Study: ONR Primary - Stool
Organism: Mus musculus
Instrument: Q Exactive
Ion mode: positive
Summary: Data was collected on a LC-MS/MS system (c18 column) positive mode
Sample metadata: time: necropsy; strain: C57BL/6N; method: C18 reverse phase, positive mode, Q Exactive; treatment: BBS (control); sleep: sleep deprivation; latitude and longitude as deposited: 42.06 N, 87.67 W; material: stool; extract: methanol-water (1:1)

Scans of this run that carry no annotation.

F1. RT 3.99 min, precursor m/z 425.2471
strong (>30%): 81.070 84.081 95.085

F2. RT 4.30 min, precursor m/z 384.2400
strong (>30%): 384.242
weak (<5%): 81.070 95.085 111.081 325.310

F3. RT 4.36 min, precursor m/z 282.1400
strong (>30%): 282.139
medium (5-30%): 81.070 94.031 96.089 105.070 133.064

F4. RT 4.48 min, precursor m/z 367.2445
strong (>30%): 367.246
medium (5-30%): 84.081 95.085 99.080 303.157 323.251 331.188 349.217

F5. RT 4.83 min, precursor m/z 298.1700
strong (>30%): 67.054 71.086 79.054 81.070 93.070 95.085 109.101 121.101 298.169
medium (5-30%): 50.040 55.055 107.085 117.070 168.791

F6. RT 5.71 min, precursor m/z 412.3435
strong (>30%): 412.341
medium (5-30%): 69.070 93.070 95.085 102.091 196.900 215.256 319.746 325.334 367.212
weak (<5%): 53.993

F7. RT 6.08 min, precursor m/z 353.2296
strong (>30%): 353.228
weak (<5%): 183.082 205.782 290.279 313.977

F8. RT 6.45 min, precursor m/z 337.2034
strong (>30%): 337.204
medium (5-30%): 319.195
weak (<5%): 226.258 307.285

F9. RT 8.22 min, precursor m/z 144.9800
strong (>30%): 121.966
medium (5-30%): 62.929 103.955
weak (<5%): 120.965 144.982

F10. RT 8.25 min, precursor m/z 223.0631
strong (>30%): 223.063
medium (5-30%): 92.887 115.870 139.121

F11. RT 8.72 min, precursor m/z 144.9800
strong (>30%): 121.966
medium (5-30%): 62.929 103.955
weak (<5%): 144.982

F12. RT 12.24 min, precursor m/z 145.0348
strong (>30%): 122.019
medium (5-30%): 84.960 97.007 121.966
weak (<5%): 62.929 78.997 103.955 104.008
